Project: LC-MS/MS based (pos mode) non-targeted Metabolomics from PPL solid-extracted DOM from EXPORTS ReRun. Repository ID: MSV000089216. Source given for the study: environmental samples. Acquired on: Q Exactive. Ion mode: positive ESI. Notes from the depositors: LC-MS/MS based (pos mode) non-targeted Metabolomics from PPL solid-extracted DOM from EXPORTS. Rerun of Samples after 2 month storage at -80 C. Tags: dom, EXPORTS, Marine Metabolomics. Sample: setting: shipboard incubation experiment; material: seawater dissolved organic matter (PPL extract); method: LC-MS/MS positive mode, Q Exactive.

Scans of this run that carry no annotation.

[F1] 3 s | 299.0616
very strong [over 60%]: m/z 285.0292, 299.0624
strong [25 to 60%]: m/z 91.0580, 221.7467, 268.9978
medium [5 to 25%]: m/z 58.9217, 73.0472, 84.8952, 262.9161

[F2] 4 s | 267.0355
very strong [over 60%]: m/z 73.0474, 91.0578
strong [25 to 60%]: m/z 229.0011
medium [5 to 25%]: m/z 197.1494, 211.0274, 227.0233, 252.9839, 265.0198, 267.0328

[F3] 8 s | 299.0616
very strong [over 60%]: m/z 285.0276, 299.0630
medium [5 to 25%]: m/z 73.0470, 268.9945, 283.0284

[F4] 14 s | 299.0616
very strong [over 60%]: m/z 285.0282, 299.0622
strong [25 to 60%]: m/z 221.7590, 268.9959
medium [5 to 25%]: m/z 68.0657, 73.0472, 91.0578, 242.9998

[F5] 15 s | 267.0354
very strong [over 60%]: m/z 73.0475, 91.0578
strong [25 to 60%]: m/z 229.0020
medium [5 to 25%]: m/z 225.0433, 227.0231, 251.0022, 252.9832, 265.0214, 267.0353

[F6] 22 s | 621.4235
very strong [over 60%]: m/z 74.0971
strong [25 to 60%]: m/z 183.1625
medium [5 to 25%]: m/z 147.1850, 185.1591, 219.8228
weak [up to 5%]: m/z 299.3484, 336.4126, 357.2109, 508.2930, 583.6511

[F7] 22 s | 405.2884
very strong [over 60%]: m/z 74.0970
strong [25 to 60%]: m/z 218.2542
medium [5 to 25%]: m/z 68.9894, 76.8761, 164.9350, 185.1591

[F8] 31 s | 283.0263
very strong [over 60%]: m/z 218.9837
medium [5 to 25%]: m/z 186.0616, 187.0626, 190.9886, 200.9731, 219.9847, 232.0153, 260.0103
weak [up to 5%]: m/z 172.9789, 191.9899, 205.0737, 241.9996, 259.9655, 268.9795

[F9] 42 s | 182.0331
very strong [over 60%]: m/z 117.9907, 136.0011
medium [5 to 25%]: m/z 58.9541, 99.9803, 141.0063, 159.0170
weak [up to 5%]: m/z 76.9652, 94.9759, 100.0249, 102.0224, 120.0326

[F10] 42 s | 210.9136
very strong [over 60%]: m/z 82.9456, 188.0588
strong [25 to 60%]: m/z 128.0195, 160.0633, 182.9576
medium [5 to 25%]: m/z 69.0144, 80.9482, 119.9550, 178.0740, 185.9854, 196.9910, 206.0705

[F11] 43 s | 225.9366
very strong [over 60%]: m/z 202.9206, 220.9313
strong [25 to 60%]: m/z 128.0195, 130.0168
medium [5 to 25%]: m/z 68.9828, 100.0247, 110.0090, 117.9908, 136.0010, 146.0300, 148.0272, 179.9496, 220.9809, 225.9363

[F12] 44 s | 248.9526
very strong [over 60%]: m/z 202.9205, 220.9312
strong [25 to 60%]: m/z 128.0194, 130.0166, 225.9366
medium [5 to 25%]: m/z 80.9485, 82.9455, 96.9223, 110.0091, 146.0298, 148.0269, 211.9532, 238.9419, 243.9477

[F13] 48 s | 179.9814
very strong [over 60%]: m/z 100.0248
strong [25 to 60%]: m/z 82.0144, 118.0352, 179.9812
weak [up to 5%]: m/z 58.9989, 123.0405, 156.9648, 161.9397, 161.9714, 174.9758

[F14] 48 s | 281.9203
very strong [over 60%]: m/z 64.0165
medium [5 to 25%]: m/z 74.0969, 80.9484, 82.9450, 224.9483, 264.1608, 276.8987

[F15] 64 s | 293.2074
very strong [over 60%]: m/z 74.0971
medium [5 to 25%]: m/z 57.0705, 80.9483, 126.0552, 164.9204, 188.0909, 190.9887, 231.1133, 247.1078, 247.1436, 264.8713, 275.1021, 275.1385, 287.8885

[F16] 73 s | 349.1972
very strong [over 60%]: m/z 74.0971
medium [5 to 25%]: m/z 57.0706, 138.0552, 168.0652, 331.0880, 331.1289
weak [up to 5%]: m/z 164.1079, 186.0757, 255.2070, 303.0954

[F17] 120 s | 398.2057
very strong [over 60%]: m/z 303.1320
strong [25 to 60%]: m/z 208.0586, 285.1659
medium [5 to 25%]: m/z 74.0971, 190.0482, 267.1552, 285.1221
weak [up to 5%]: m/z 114.0913, 172.0400, 219.9756, 249.1452, 326.1488, 363.1097, 398.2026

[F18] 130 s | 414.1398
very strong [over 60%]: m/z 74.0971
strong [25 to 60%]: m/z 218.1874
medium [5 to 25%]: m/z 57.0705, 107.1483, 137.0595, 161.0607, 217.0864, 273.0759, 287.0955, 306.0958, 333.0960
weak [up to 5%]: m/z 69.0341, 177.0902

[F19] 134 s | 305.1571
very strong [over 60%]: m/z 305.1541
medium [5 to 25%]: m/z 219.2761, 259.0995
weak [up to 5%]: m/z 122.0602, 131.0857, 143.0857, 171.0808, 173.0960, 185.0968, 213.0912, 241.0856, 273.1219, 287.1008, 287.1386

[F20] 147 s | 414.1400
very strong [over 60%]: m/z 74.0971
medium [5 to 25%]: m/z 57.0707, 333.0973, 361.0905
weak [up to 5%]: m/z 241.0877, 245.0833, 269.1195, 287.0914, 303.3174, 351.1111, 379.1035, 397.1110

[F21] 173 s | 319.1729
very strong [over 60%]: m/z 74.0970, 185.0957, 199.1113, 213.0907, 227.1050, 255.1030, 273.1148, 301.1147
strong [25 to 60%]: m/z 131.0857, 145.1012, 157.1014, 159.0801, 173.0956, 245.0813

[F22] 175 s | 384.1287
very strong [over 60%]: m/z 74.0971
medium [5 to 25%]: m/z 57.0705, 218.0678, 320.1131, 348.1079, 366.1199
weak [up to 5%]: m/z 246.1124, 260.0932, 302.1068, 303.1219, 306.0978, 349.0887, 349.1292, 367.1402

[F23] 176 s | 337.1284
very strong [over 60%]: m/z 74.0970, 217.8183, 273.1143, 319.1268
strong [25 to 60%]: m/z 99.0443, 159.0808, 185.0962, 201.0918, 203.0703, 203.1071, 227.1062, 231.1003, 245.1178, 291.1316

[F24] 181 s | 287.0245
very strong [over 60%]: m/z 264.0086
strong [25 to 60%]: m/z 175.9562, 193.9668
medium [5 to 25%]: m/z 157.9899, 245.9971, 282.0190
weak [up to 5%]: m/z 95.0860, 165.9714, 202.0082, 218.1720, 220.0189, 241.0856, 241.1219, 287.0266

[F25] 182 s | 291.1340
very strong [over 60%]: m/z 291.1324
strong [25 to 60%]: m/z 245.1250
medium [5 to 25%]: m/z 143.0855, 145.1010, 157.1012, 171.0800, 173.0959, 185.0958, 189.0901, 203.1065, 228.1020, 231.1035, 246.1128, 273.1205

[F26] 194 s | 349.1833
very strong [over 60%]: m/z 349.1808
medium [5 to 25%]: m/z 74.0972, 157.1010, 169.1004, 171.1166, 187.1114, 201.0904, 215.1062, 243.1012, 257.1175, 285.1117, 303.1248, 331.1230
weak [up to 5%]: m/z 145.1011

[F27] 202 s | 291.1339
very strong [over 60%]: m/z 124.0759, 245.1288, 291.1328
medium [5 to 25%]: m/z 136.0761, 157.1011, 168.0655, 171.0804, 173.0955, 185.0962, 189.0900, 199.1120, 203.1055, 246.1105, 273.1178

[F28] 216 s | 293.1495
very strong [over 60%]: m/z 293.1477
strong [25 to 60%]: m/z 136.0758, 145.1014, 173.0963, 187.1117, 201.0915, 275.1331, 276.1210
medium [5 to 25%]: m/z 119.0858, 131.0856, 159.0806, 159.1169, 187.0752, 247.0949

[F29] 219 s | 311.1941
very strong [over 60%]: m/z 311.1955
medium [5 to 25%]: m/z 119.0860, 159.0805, 161.0958, 163.0756, 173.0961, 177.0910, 187.0756, 201.0908, 205.0852, 217.9965, 219.1011, 247.0977, 279.1693

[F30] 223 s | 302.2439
very strong [over 60%]: m/z 74.0971
medium [5 to 25%]: m/z 57.0706, 128.0710
weak [up to 5%]: m/z 96.0722, 105.0703, 150.1282, 232.2864, 242.0857, 256.0982, 256.1407, 274.1447

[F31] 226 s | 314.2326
very strong [over 60%]: m/z 314.2358
medium [5 to 25%]: m/z 74.0971, 98.0966, 114.0917, 156.1023, 156.1385, 184.1337, 236.2009, 254.2113, 296.2236
weak [up to 5%]: m/z 57.0706, 96.0811, 107.0857, 138.0914

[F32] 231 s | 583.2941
very strong [over 60%]: m/z 583.2943
strong [25 to 60%]: m/z 525.2889
medium [5 to 25%]: m/z 74.0971
weak [up to 5%]: m/z 60.0201, 118.9316, 238.2481

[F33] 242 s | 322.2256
very strong [over 60%]: m/z 74.0971, 232.1100
strong [25 to 60%]: m/z 204.1152
medium [5 to 25%]: m/z 57.0706, 122.0735, 128.0709, 249.1366
weak [up to 5%]: m/z 69.0705, 85.0654, 100.0761, 105.0469, 111.0444, 276.1265, 304.1210

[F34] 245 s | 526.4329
very strong [over 60%]: m/z 453.3436
strong [25 to 60%]: m/z 100.1125, 209.1649, 210.1489, 435.3330
medium [5 to 25%]: m/z 182.1541, 226.1915, 326.2802, 336.2282
weak [up to 5%]: m/z 74.0971, 83.0861, 128.0709, 139.0865, 228.1594

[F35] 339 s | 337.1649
very strong [over 60%]: m/z 337.1627
medium [5 to 25%]: m/z 119.0857, 121.1014, 145.1013, 159.1167, 171.1171, 173.0958, 217.1229, 231.1389, 245.1169, 245.1530, 259.1333, 273.1488, 319.1543

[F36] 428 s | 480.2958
very strong [over 60%]: m/z 74.0971
medium [5 to 25%]: m/z 57.0706
weak [up to 5%]: m/z 303.3077, 303.3439, 343.9714, 365.1620, 464.1845

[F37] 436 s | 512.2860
very strong [over 60%]: m/z 74.0971
medium [5 to 25%]: m/z 57.0706, 217.7998
weak [up to 5%]: m/z 78.9249, 217.7746, 223.2479, 303.3168

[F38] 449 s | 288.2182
very strong [over 60%]: m/z 288.2191
medium [5 to 25%]: m/z 86.0842, 88.0760, 222.1280, 228.1079, 244.1801
weak [up to 5%]: m/z 69.0957, 70.0657

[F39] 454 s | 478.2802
very strong [over 60%]: m/z 74.0971
medium [5 to 25%]: m/z 57.0707, 217.9126
weak [up to 5%]: m/z 65.8914, 221.7614, 303.3327

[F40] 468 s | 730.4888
very strong [over 60%]: m/z 74.0971, 183.1623
medium [5 to 25%]: m/z 147.1855, 185.1592, 292.2297
weak [up to 5%]: m/z 120.9106, 250.8891, 260.8016, 270.7841, 347.1151, 433.7704

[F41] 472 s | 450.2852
very strong [over 60%]: m/z 74.0971
medium [5 to 25%]: m/z 57.0706, 218.7477
weak [up to 5%]: m/z 59.9380, 303.3208

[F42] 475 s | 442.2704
very strong [over 60%]: m/z 74.0971
strong [25 to 60%]: m/z 181.0648
medium [5 to 25%]: m/z 57.0706, 217.8636, 267.1019
weak [up to 5%]: m/z 126.0917, 154.0867, 303.3237, 352.1532

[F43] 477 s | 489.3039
very strong [over 60%]: m/z 489.3035
medium [5 to 25%]: m/z 74.0971, 219.0848
weak [up to 5%]: m/z 57.0706, 75.1001, 231.8144, 410.0181, 429.2831

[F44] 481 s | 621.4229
very strong [over 60%]: m/z 74.0971
strong [25 to 60%]: m/z 183.1626
medium [5 to 25%]: m/z 147.1857, 185.1592, 303.3267
weak [up to 5%]: m/z 57.0703, 224.8458, 241.2052

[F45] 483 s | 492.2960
very strong [over 60%]: m/z 74.0971
medium [5 to 25%]: m/z 57.0707, 218.2719
weak [up to 5%]: m/z 69.0346, 98.8640, 303.3338

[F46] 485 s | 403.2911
very strong [over 60%]: m/z 74.0971
medium [5 to 25%]: m/z 157.1021, 159.1158, 183.1624
weak [up to 5%]: m/z 95.0861, 97.0650, 105.0335, 109.0650, 131.0863, 137.0592, 161.0952, 173.0963, 175.1120, 303.3231

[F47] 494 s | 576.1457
very strong [over 60%]: m/z 74.0971
medium [5 to 25%]: m/z 57.0707, 217.0603
weak [up to 5%]: m/z 303.3164, 305.9100, 358.1379, 523.6672

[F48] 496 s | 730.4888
very strong [over 60%]: m/z 74.0970, 183.1626
medium [5 to 25%]: m/z 147.1854, 185.1587, 219.1563, 219.1818, 291.3243
weak [up to 5%]: m/z 60.9002, 65.0898, 200.1011, 658.3547

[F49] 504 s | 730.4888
very strong [over 60%]: m/z 74.0971, 183.1624
medium [5 to 25%]: m/z 147.1851, 185.1589, 219.0400
weak [up to 5%]: m/z 262.2552, 278.1636, 303.3067

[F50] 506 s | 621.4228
very strong [over 60%]: m/z 74.0971
strong [25 to 60%]: m/z 183.1624, 217.8006
medium [5 to 25%]: m/z 147.1856, 185.1593, 303.3223
weak [up to 5%]: m/z 188.9321, 219.0602, 230.2508, 272.1652, 371.2726, 371.7758, 532.1290, 569.2177

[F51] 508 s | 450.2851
very strong [over 60%]: m/z 74.0971
medium [5 to 25%]: m/z 57.0706, 217.7154
weak [up to 5%]: m/z 73.4428, 78.7995, 171.6361, 303.3208

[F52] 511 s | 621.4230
very strong [over 60%]: m/z 74.0971
strong [25 to 60%]: m/z 183.1628
medium [5 to 25%]: m/z 147.1854, 185.1598
weak [up to 5%]: m/z 59.9001, 264.1816, 522.6646

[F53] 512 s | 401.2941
very strong [over 60%]: m/z 74.0970
medium [5 to 25%]: m/z 183.1620
weak [up to 5%]: m/z 57.0705, 66.9448, 67.0071, 83.0497, 147.1855, 159.1165, 293.3176, 303.3253

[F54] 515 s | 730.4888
very strong [over 60%]: m/z 74.0971, 183.1625
medium [5 to 25%]: m/z 57.0705, 147.1854, 185.1591
weak [up to 5%]: m/z 68.0618, 80.0925, 110.0681, 425.1647

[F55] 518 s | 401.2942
very strong [over 60%]: m/z 74.0970
medium [5 to 25%]: m/z 183.1624
weak [up to 5%]: m/z 60.9417, 75.1001, 81.0699, 145.1009, 147.0801, 159.1181, 171.1174, 197.1320, 209.1323, 303.3358

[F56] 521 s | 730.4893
very strong [over 60%]: m/z 74.0971, 183.1624
medium [5 to 25%]: m/z 57.0705, 147.1854, 185.1592, 292.2265, 303.3377
weak [up to 5%]: m/z 113.9432, 117.1362, 181.2195, 301.1231, 359.9955, 633.0935

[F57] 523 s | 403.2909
very strong [over 60%]: m/z 74.0971
medium [5 to 25%]: m/z 57.0705, 75.1004
weak [up to 5%]: m/z 109.0655, 119.0859, 133.1014

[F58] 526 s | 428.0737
very strong [over 60%]: m/z 74.0972, 100.0761
strong [25 to 60%]: m/z 98.9847
medium [5 to 25%]: m/z 99.0343, 99.9292, 174.9910, 197.0054, 232.9839, 293.8756

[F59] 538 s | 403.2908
very strong [over 60%]: m/z 74.0971
medium [5 to 25%]: m/z 217.9664, 217.9930, 303.3327
weak [up to 5%]: m/z 151.8334, 198.0538, 336.8295, 348.8632

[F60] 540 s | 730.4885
very strong [over 60%]: m/z 74.0971, 183.1625
strong [25 to 60%]: m/z 217.0353
medium [5 to 25%]: m/z 147.1852, 185.1594, 217.0098, 303.3442, 549.7625
weak [up to 5%]: m/z 98.9381, 162.8557, 320.8842, 457.4216, 491.9311, 607.9660
